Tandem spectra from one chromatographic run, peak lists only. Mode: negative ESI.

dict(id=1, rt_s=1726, mz_values=np.array([778.3000, 707.4000, 877.8000, 737.0000, 740.8000, 825.8000, 872.6000, 799.9000, 701.1000, 746.9000, 895.9000, 823.2000, 865.3000, 908.3000, 806.1000, 858.9000, 885.0000, 724.6000, 786.4000, 826.9000]), intensity_values=np.array([100, 95, 95, 95, 95, 95, 95, 94, 94, 94, 94, 94, 94, 94, 94, 94, 94, 94, 94, 94]))

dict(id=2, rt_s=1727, mz_values=np.array([789.7000, 879.5000, 899.6000, 781.2000, 913.0000, 712.1000, 824.4000, 916.6000, 820.6000, 880.8000, 741.7000, 755.2000, 794.6000, 909.3000, 752.7000, 791.1000, 903.1000, 871.0000, 765.0000, 906.7000]), intensity_values=np.array([100, 77, 71, 71, 71, 71, 71, 71, 71, 71, 71, 71, 71, 71, 71, 71, 71, 71, 71, 71]))

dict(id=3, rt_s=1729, mz_values=np.array([894.4000, 805.5000, 907.7000, 836.3000, 868.3000, 796.7000, 854.8000, 874.5000, 710.4000, 904.3000, 818.8000, 852.3000, 864.7000, 915.2000, 736.5000, 875.6000, 726.7000, 759.6000, 783.2000, 793.2000]), intensity_values=np.array([100, 100, 100, 100, 100, 100, 100, 100, 99, 99, 99, 99, 99, 99, 99, 99, 99, 99, 99, 99]))

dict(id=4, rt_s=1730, mz_values=np.array([815.8000, 833.8000, 751.0000, 780.5000, 800.3000, 908.9000, 712.6000, 839.8000, 849.8000, 754.6000, 831.1000, 761.9000, 790.4000, 857.0000, 701.6000, 764.4000, 801.4000, 721.4000, 725.0000, 869.5000]), intensity_values=np.array([100, 97, 96, 96, 96, 96, 96, 95, 95, 95, 95, 95, 95, 95, 95, 95, 95, 95, 95, 95]))

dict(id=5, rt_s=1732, mz_values=np.array([712.3000, 825.8000, 824.7000, 834.6000, 786.4000, 865.2000, 706.4000, 726.0000, 867.7000, 914.6000, 858.0000, 745.9000, 828.2000, 845.5000, 885.1000, 835.6000, 716.2000, 753.1000, 844.6000, 727.2000]), intensity_values=np.array([100, 97, 97, 97, 97, 97, 96, 96, 96, 96, 96, 96, 96, 96, 96, 96, 96, 96, 96, 96]))

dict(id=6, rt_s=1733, mz_values=np.array([711.0000, 909.4000, 731.9000, 780.2000, 862.5000, 784.0000, 734.4000, 851.5000, 740.7000, 887.2000, 892.0000, 902.1000, 819.5000, 856.4000, 911.9000, 741.7000, 833.0000, 721.0000, 872.4000, 899.4000]), intensity_values=np.array([100, 100, 99, 99, 99, 99, 99, 99, 99, 99, 99, 99, 99, 99, 99, 99, 99, 99, 99, 99]))

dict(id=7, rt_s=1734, mz_values=np.array([767.1000, 709.4000, 723.1000, 781.4000, 795.2000, 913.0000, 703.3000, 746.5000, 874.6000, 791.4000, 811.3000, 719.3000, 847.3000, 818.7000, 841.0000, 916.6000, 785.2000, 858.2000, 896.8000, 906.7000]), intensity_values=np.array([100, 87, 87, 87, 87, 87, 87, 87, 87, 87, 87, 87, 87, 87, 87, 87, 87, 87, 87, 87]))

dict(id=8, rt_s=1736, mz_values=np.array([730.5000, 884.9000, 753.5000, 773.1000, 865.2000, 779.5000, 912.3000, 707.3000, 813.1000, 894.8000, 875.0000, 832.9000, 777.0000, 809.3000, 733.5000, 783.1000, 799.4000, 869.0000, 882.4000, 763.4000]), intensity_values=np.array([100, 99, 98, 98, 98, 98, 98, 98, 98, 98, 97, 97, 97, 97, 97, 97, 97, 97, 97, 97]))

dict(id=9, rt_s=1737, mz_values=np.array([863.3000, 755.4000, 853.4000, 712.0000, 757.9000, 903.0000, 807.3000, 876.8000, 893.0000, 731.9000, 909.3000, 817.4000, 912.8000, 703.1000, 787.7000, 856.8000, 715.8000, 890.5000, 886.9000, 847.0000]), intensity_values=np.array([100, 100, 100, 100, 100, 100, 100, 100, 100, 99, 99, 99, 99, 99, 99, 99, 99, 99, 99, 99]))

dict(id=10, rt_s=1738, mz_values=np.array([810.7000, 894.9000, 887.9000, 706.9000, 716.8000, 803.4000, 746.6000, 730.5000, 756.5000, 862.0000, 710.7000, 858.2000, 868.1000, 881.8000, 808.5000, 772.5000, 828.4000, 879.1000, 753.9000, 812.2000]), intensity_values=np.array([100, 96, 88, 88, 88, 88, 88, 88, 88, 88, 88, 88, 88, 88, 88, 88, 88, 88, 88, 88]))

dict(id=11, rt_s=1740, mz_values=np.array([789.9000, 701.8000, 768.6000, 705.5000, 757.5000, 722.6000, 833.2000, 767.3000, 783.7000, 813.4000, 823.3000, 727.8000, 741.5000, 916.2000, 890.0000, 900.0000, 804.5000, 800.7000, 853.0000, 807.0000]), intensity_values=np.array([100, 94, 94, 94, 94, 93, 93, 93, 93, 93, 93, 93, 93, 93, 93, 93, 93, 93, 93, 93]))

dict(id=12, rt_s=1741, mz_values=np.array([907.1000, 801.7000, 887.3000, 858.7000, 894.8000, 709.8000, 759.6000, 819.0000, 781.9000, 791.8000, 815.4000, 713.4000, 746.9000, 758.4000, 847.7000, 871.3000, 875.0000, 703.6000, 789.1000, 818.0000]), intensity_values=np.array([100, 83, 82, 82, 82, 82, 82, 82, 82, 82, 82, 82, 82, 82, 82, 82, 82, 82, 82, 82]))

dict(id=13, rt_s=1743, mz_values=np.array([712.0000, 862.9000, 779.9000, 829.5000, 727.6000, 856.7000, 725.1000, 705.3000, 707.8000, 773.5000, 777.4000, 879.2000, 819.5000, 905.4000, 865.5000, 872.9000, 895.4000, 901.7000, 799.6000, 889.1000]), intensity_values=np.array([100, 99, 99, 99, 99, 99, 99, 99, 99, 99, 99, 99, 99, 99, 99, 99, 99, 98, 98, 98]))

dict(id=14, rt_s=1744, mz_values=np.array([733.1000, 745.6000, 919.5000, 797.8000, 761.7000, 854.8000, 890.8000, 739.3000, 777.9000, 853.8000, 893.4000, 880.0000, 759.2000, 812.8000, 831.4000, 899.8000, 887.3000, 712.2000, 867.4000, 871.0000]), intensity_values=np.array([100, 100, 100, 100, 100, 100, 100, 99, 99, 99, 99, 99, 99, 99, 99, 99, 99, 99, 99, 99]))

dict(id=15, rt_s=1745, mz_values=np.array([733.3000, 782.8000, 905.3000, 711.1000, 753.1000, 714.6000, 848.4000, 897.9000, 730.8000, 786.7000, 727.0000, 859.5000, 885.4000, 826.1000, 832.2000, 737.9000, 763.0000, 842.1000, 858.4000, 793.8000]), intensity_values=np.array([100, 100, 100, 100, 100, 100, 100, 100, 100, 100, 99, 99, 99, 99, 99, 99, 99, 99, 99, 99]))

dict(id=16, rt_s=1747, mz_values=np.array([838.4000, 757.9000, 767.8000, 781.5000, 718.3000, 787.5000, 785.0000, 857.1000, 709.4000, 711.8000, 823.6000, 837.3000, 728.0000, 784.0000, 798.6000, 807.4000, 843.4000, 853.3000, 873.1000, 909.2000]), intensity_values=np.array([100, 92, 91, 91, 91, 91, 91, 91, 91, 91, 91, 91, 91, 91, 91, 91, 91, 91, 91, 91]))

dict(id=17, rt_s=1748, mz_values=np.array([871.3000, 779.8000, 760.1000, 875.3000, 756.5000, 913.8000, 763.7000, 832.2000, 828.3000, 885.1000, 713.1000, 893.9000, 792.3000, 815.8000, 818.4000, 911.4000, 895.1000, 846.9000, 703.2000, 907.8000]), intensity_values=np.array([100, 85, 85, 85, 85, 85, 85, 85, 85, 85, 85, 85, 85, 85, 85, 85, 85, 84, 84, 84]))

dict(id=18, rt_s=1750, mz_values=np.array([722.7000, 863.7000, 794.4000, 771.1000, 738.6000, 777.1000, 774.7000, 701.5000, 718.8000, 846.7000, 869.0000, 820.5000, 918.5000, 758.4000, 888.8000, 898.9000, 711.4000, 728.7000, 747.5000, 826.9000]), intensity_values=np.array([100, 99, 93, 93, 93, 93, 93, 93, 93, 93, 93, 93, 93, 93, 93, 92, 92, 92, 92, 92]))

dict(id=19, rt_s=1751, mz_values=np.array([799.5000, 778.5000, 802.0000, 883.7000, 897.5000, 758.7000, 752.4000, 788.4000, 873.7000, 748.7000, 782.3000, 857.8000, 703.0000, 845.2000, 759.7000, 880.1000, 893.6000, 803.6000, 917.2000, 722.6000]), intensity_values=np.array([100, 94, 93, 93, 93, 93, 93, 93, 93, 93, 93, 93, 93, 93, 93, 93, 93, 92, 92, 92]))

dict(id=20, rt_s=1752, mz_values=np.array([865.2000, 914.8000, 740.2000, 858.9000, 895.0000, 777.3000, 741.4000, 852.7000, 904.9000, 730.3000, 789.7000, 829.3000, 855.3000, 773.8000, 876.2000, 849.1000, 701.9000, 836.6000, 896.0000, 720.3000]), intensity_values=np.array([100, 100, 100, 100, 100, 100, 100, 100, 100, 100, 100, 100, 100, 100, 100, 100, 99, 99, 99, 99]))

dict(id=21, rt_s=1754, mz_values=np.array([725.6000, 887.4000, 702.3000, 889.9000, 907.2000, 706.1000, 864.0000, 792.0000, 830.5000, 860.3000, 870.2000, 761.3000, 771.2000, 772.3000, 745.1000, 774.7000, 754.9000, 748.8000, 801.8000, 844.3000]), intensity_values=np.array([100, 100, 100, 100, 100, 100, 99, 99, 99, 99, 99, 99, 99, 99, 99, 99, 99, 99, 99, 99]))

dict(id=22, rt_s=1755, mz_values=np.array([752.1000, 816.5000, 736.5000, 885.6000, 915.1000, 917.8000, 825.2000, 809.1000, 894.3000, 874.5000, 760.0000, 858.4000, 879.2000, 777.1000, 750.2000, 756.2000, 815.3000, 731.9000, 795.7000, 836.2000]), intensity_values=np.array([100, 84, 84, 84, 84, 84, 84, 84, 84, 84, 84, 84, 84, 84, 84, 84, 84, 84, 84, 84]))

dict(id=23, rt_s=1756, mz_values=np.array([790.6000, 919.8000, 762.0000, 736.0000, 872.9000, 751.0000, 721.4000, 784.3000, 800.4000, 899.0000, 794.4000, 870.4000, 813.9000, 801.4000, 912.3000, 770.9000, 879.1000, 711.5000, 758.4000, 774.6000]), intensity_values=np.array([100, 100, 100, 100, 100, 100, 100, 100, 100, 100, 99, 99, 99, 99, 99, 99, 99, 99, 99, 99]))

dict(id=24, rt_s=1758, mz_values=np.array([743.2000, 823.1000, 769.2000, 914.5000, 805.1000, 834.6000, 877.6000, 726.1000, 903.5000, 759.2000, 845.6000, 854.3000, 885.0000, 897.2000, 798.9000, 851.7000, 865.2000, 707.3000, 746.8000, 835.7000]), intensity_values=np.array([100, 100, 100, 100, 100, 100, 100, 99, 99, 99, 99, 99, 99, 99, 99, 99, 99, 99, 99, 99]))

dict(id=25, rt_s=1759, mz_values=np.array([721.9000, 868.9000, 839.4000, 738.1000, 830.7000, 771.2000, 870.0000, 780.1000, 843.2000, 760.3000, 789.9000, 911.9000, 730.6000, 799.8000, 849.2000, 888.7000, 750.4000, 800.8000, 754.0000, 783.7000]), intensity_values=np.array([100, 100, 100, 99, 99, 99, 99, 99, 99, 99, 99, 99, 99, 99, 99, 99, 99, 99, 99, 99]))

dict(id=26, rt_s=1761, mz_values=np.array([878.4000, 735.5000, 825.2000, 776.0000, 705.8000, 795.8000, 725.6000, 745.3000, 729.4000, 874.6000, 804.5000, 844.0000, 853.8000, 752.5000, 873.6000, 893.3000, 716.7000, 834.1000, 913.0000, 863.6000]), intensity_values=np.array([100, 81, 81, 81, 81, 81, 80, 80, 80, 80, 80, 80, 80, 80, 80, 80, 80, 80, 80, 80]))

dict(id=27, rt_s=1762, mz_values=np.array([710.6000, 790.5000, 917.6000, 731.3000, 769.6000, 879.2000, 865.7000, 721.4000, 740.1000, 828.9000, 759.9000, 800.4000, 839.9000, 848.6000, 780.6000, 812.9000, 819.1000, 859.6000, 881.6000, 870.6000]), intensity_values=np.array([100, 100, 100, 99, 99, 99, 99, 99, 99, 99, 99, 99, 99, 99, 99, 99, 99, 99, 99, 99]))

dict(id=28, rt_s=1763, mz_values=np.array([774.5000, 823.8000, 725.2000, 706.5000, 883.0000, 840.9000, 876.9000, 705.4000, 873.1000, 837.3000, 797.9000, 735.0000, 903.7000, 726.1000, 791.6000, 815.0000, 892.8000, 804.0000, 740.3000, 913.6000]), intensity_values=np.array([100, 100, 100, 100, 100, 100, 100, 99, 99, 99, 99, 99, 99, 99, 99, 99, 99, 99, 99, 99]))

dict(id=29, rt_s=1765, mz_values=np.array([704.0000, 845.6000, 910.9000, 828.5000, 869.0000, 719.8000, 790.0000, 816.0000, 918.2000, 779.2000, 822.4000, 849.3000, 862.6000, 877.7000, 907.3000, 730.9000, 884.9000, 772.9000, 818.5000, 848.1000]), intensity_values=np.array([100, 99, 99, 99, 99, 99, 99, 99, 99, 99, 99, 99, 99, 99, 99, 99, 99, 99, 99, 99]))

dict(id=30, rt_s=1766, mz_values=np.array([783.7000, 854.0000, 715.9000, 754.3000, 803.5000, 905.8000, 822.2000, 724.7000, 833.0000, 892.3000, 902.2000, 913.1000, 767.5000, 704.9000, 747.9000, 751.6000, 791.0000, 807.0000, 846.9000, 852.8000]), intensity_values=np.array([100, 100, 100, 100, 100, 100, 100, 99, 99, 99, 99, 99, 99, 99, 99, 99, 99, 99, 99, 99]))

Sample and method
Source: Homo sapiens
Strain: hMEC FL2
Method: NL87 scan
Material: mammary epithelial stem-like cells
Study: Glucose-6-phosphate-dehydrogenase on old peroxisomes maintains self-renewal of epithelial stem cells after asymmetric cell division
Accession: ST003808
